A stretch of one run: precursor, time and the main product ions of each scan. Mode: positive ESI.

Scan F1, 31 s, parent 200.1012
86.9968 9 / 102.0491 11 / 110.9783 11 / 114.9684 8 / 125.0431 9 / 128.0533 8 / 133.0148 11 / 141.0720 8 / 154.0942 16 / 171.0924 10 / 182.0912 11 / 184.0453 9 / 192.0751 11 / 200.1020 100.

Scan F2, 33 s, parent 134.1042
86.0960 51 / 87.0995 100 / 88.0398 3 / 88.1026 11 / 134.1073 12.

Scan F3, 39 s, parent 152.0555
89.0610 11 / 90.0628 7 / 107.0516 9 / 124.0736 7 / 128.0178 5 / 134.0862 7 / 135.0300 9 / 136.0164 13 / 152.0569 100.

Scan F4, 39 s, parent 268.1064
99.0440 6 / 117.0549 9 / 119.0364 3 / 136.0616 37 / 137.0457 100 / 138.0486 8 / 147.1126 2 / 152.0576 26 / 153.0366 3 / 153.0593 3 / 166.9187 2 / 204.0823 2 / 259.0843 2 / 268.1087 19.

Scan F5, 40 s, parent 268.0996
117.0549 6 / 136.0598 28 / 137.0453 100 / 152.0567 21 / 153.0384 3 / 153.0585 3 / 246.0550 3.

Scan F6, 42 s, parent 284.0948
83.0870 3 / 87.0454 3 / 97.1026 3 / 125.1244 2 / 133.0487 5 / 135.0303 5 / 136.0172 4 / 152.0575 100 / 153.0397 26 / 153.0617 11 / 174.9589 2 / 181.0384 3 / 258.9855 2 / 284.0941 3.

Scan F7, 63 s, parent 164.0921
103.0566 5 / 120.0812 100 / 133.9821 4 / 156.9671 5 / 164.0922 57.

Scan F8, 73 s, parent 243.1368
99.0344 11 / 118.0553 6 / 127.0503 100 / 134.0539 8 / 151.1500 7 / 157.0571 8 / 183.0107 5 / 197.1232 10 / 211.9427 14 / 216.1168 7 / 225.1254 5.

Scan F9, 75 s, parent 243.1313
99.0415 9 / 117.0496 15 / 127.0497 100 / 152.0937 9 / 182.1151 10 / 183.0582 9 / 198.1144 6 / 212.0956 9 / 219.0272 7 / 225.1255 11 / 227.1005 5.

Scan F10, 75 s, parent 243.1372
90.0562 10 / 117.0559 21 / 127.0505 100 / 132.1105 8 / 137.0602 5 / 165.0034 5 / 166.0913 7 / 197.0389 8 / 208.0960 6.

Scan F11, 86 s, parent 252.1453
88.0737 6 / 104.1055 7 / 133.1066 6 / 147.1130 9 / 151.0842 6 / 161.1087 15 / 162.0852 10 / 163.0770 9 / 194.1442 7 / 206.1227 6 / 223.1630 6 / 236.1241 6 / 236.9304 7 / 252.1475 100.

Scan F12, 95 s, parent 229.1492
105.9337 61 / 135.9396 68 / 141.0978 45 / 146.0747 70 / 152.0398 61 / 152.0686 66 / 165.0989 66 / 182.9377 36 / 183.2216 41 / 184.0990 75 / 213.0795 100 / 215.1389 64.

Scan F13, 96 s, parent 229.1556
91.0199 14 / 117.0774 15 / 142.9722 24 / 159.9669 15 / 163.9362 12 / 169.1063 18 / 173.0800 12 / 229.1565 100.

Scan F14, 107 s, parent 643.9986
159.0821 100 / 182.0848 83 / 328.0651 66 / 337.0195 76 / 357.1106 76 / 398.9798 66 / 426.1273 86 / 498.4142 79 / 510.1409 86 / 558.1581 72 / 584.1717 97 / 640.9916 100 / 641.2044 90 / 642.2552 93.

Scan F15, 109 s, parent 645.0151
130.0900 34 / 218.0766 29 / 270.9693 28 / 304.0448 51 / 312.1255 33 / 329.8422 33 / 448.1277 38 / 494.1789 37 / 530.4443 29 / 553.0068 30 / 556.9763 32 / 575.1906 37 / 584.4378 33 / 645.0204 100.

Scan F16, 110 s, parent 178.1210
97.1040 8 / 119.0491 23 / 125.0036 7 / 129.0423 6 / 137.9495 5 / 150.0139 8 / 155.0418 8 / 156.9103 6 / 169.9343 5 / 178.1216 100.

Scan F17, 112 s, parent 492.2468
177.0991 8 / 190.1028 10 / 231.0891 7 / 245.1342 8 / 291.9865 8 / 317.1742 8 / 338.1234 8 / 365.9756 7 / 429.1502 8 / 446.8964 8 / 474.1478 8 / 474.2342 20 / 490.1805 10 / 492.2460 100.

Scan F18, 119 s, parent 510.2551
95.0877 12 / 96.0797 100 / 172.0633 16 / 227.0825 24 / 248.9766 14 / 284.1302 11 / 284.1635 80 / 285.1685 19 / 356.1902 23 / 414.2072 44 / 447.1792 11 / 449.2057 27 / 507.1024 13 / 508.2563 17.

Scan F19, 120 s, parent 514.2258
96.0785 5 / 97.0802 5 / 201.0655 7 / 227.0827 6 / 228.1010 4 / 253.0934 5 / 284.1630 5 / 356.1884 4 / 414.2113 31 / 415.2184 7 / 416.2211 7 / 511.2397 6 / 512.1722 7 / 514.2250 100.

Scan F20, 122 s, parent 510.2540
96.0809 89 / 203.0979 5 / 210.0762 7 / 243.1039 5 / 261.1220 11 / 284.1606 63 / 285.1655 17 / 349.1876 5 / 414.2088 7 / 431.2034 5 / 432.1906 5 / 449.2041 6 / 508.2442 29 / 510.2526 100.

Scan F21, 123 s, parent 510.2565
96.0802 100 / 97.0837 7 / 172.0611 11 / 188.0397 5 / 188.0710 8 / 189.0852 6 / 227.0770 5 / 243.1145 5 / 284.1606 65 / 349.1866 5 / 431.1888 11 / 449.2002 12 / 508.2410 31 / 510.2573 94.

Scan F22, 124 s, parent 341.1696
98.9844 8 / 127.0378 8 / 143.0825 9 / 154.0427 10 / 190.0824 9 / 197.0940 14 / 212.0935 12 / 223.1057 52 / 243.1345 10 / 281.1567 18 / 284.1661 9 / 295.0679 9 / 322.1812 9 / 341.1705 100.

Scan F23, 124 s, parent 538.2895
97.0293 10 / 146.0982 11 / 185.0902 10 / 216.1036 12 / 293.1239 13 / 324.1514 10 / 350.2119 24 / 351.2062 10 / 397.1418 15 / 400.1667 12 / 405.0852 12 / 438.2680 14 / 522.2867 10 / 538.2834 100.

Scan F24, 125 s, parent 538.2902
186.0649 8 / 202.0800 11 / 215.0756 7 / 253.1318 9 / 304.0653 7 / 304.1667 13 / 316.1127 8 / 350.2030 34 / 351.2103 10 / 407.0945 8 / 438.2711 25 / 439.2760 8 / 501.0732 7 / 538.2861 100.

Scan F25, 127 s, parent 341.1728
119.0658 10 / 155.0364 10 / 159.0740 9 / 163.0077 10 / 185.0553 9 / 195.1127 10 / 201.1250 11 / 218.1505 10 / 223.1084 54 / 242.1119 20 / 292.9754 13 / 321.0565 9 / 334.9862 11 / 341.1719 100.

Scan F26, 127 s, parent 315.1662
84.0811 24 / 151.1045 10 / 154.0714 13 / 163.0968 11 / 163.1326 10 / 202.1352 12 / 230.1378 10 / 238.1005 10 / 252.0913 12 / 257.7804 11 / 290.0949 11 / 313.1196 12 / 313.1784 15 / 315.1668 100.

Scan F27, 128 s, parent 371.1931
123.0776 8 / 128.0701 12 / 178.0766 8 / 185.1327 8 / 187.7879 8 / 197.0827 8 / 212.1113 9 / 285.1541 13 / 301.0108 10 / 308.1479 8 / 319.0195 9 / 369.1358 14 / 369.1712 15 / 371.1936 100.

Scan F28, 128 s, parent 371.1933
86.0942 15 / 127.0754 5 / 190.1036 6 / 200.1007 9 / 213.1186 6 / 243.1404 9 / 250.1158 7 / 301.0073 6 / 319.0155 9 / 325.1066 6 / 338.1588 6 / 352.1536 6 / 369.1736 12 / 371.1921 100.

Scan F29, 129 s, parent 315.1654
86.0961 9 / 101.0619 10 / 112.0501 14 / 136.0805 8 / 150.0561 8 / 150.0783 9 / 212.0452 9 / 222.0599 9 / 249.1452 10 / 261.9915 9 / 267.1601 10 / 270.1165 14 / 298.1276 14 / 315.1649 100.

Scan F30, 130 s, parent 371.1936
129.0540 10 / 200.1038 12 / 204.0857 7 / 237.9098 6 / 242.1123 9 / 243.1331 16 / 250.0942 8 / 250.1182 7 / 301.0072 7 / 312.1382 7 / 336.1499 7 / 369.1121 9 / 369.1709 14 / 371.1934 100.

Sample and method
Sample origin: Homo sapiens
MS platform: maXis impact HD
Material: stool (fecal swab)
Method: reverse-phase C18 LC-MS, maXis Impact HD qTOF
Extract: 90% ethanol-water
Data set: American Gut Phase 1 - Metabolomics
Tags: human, stool, fecal, metabolome
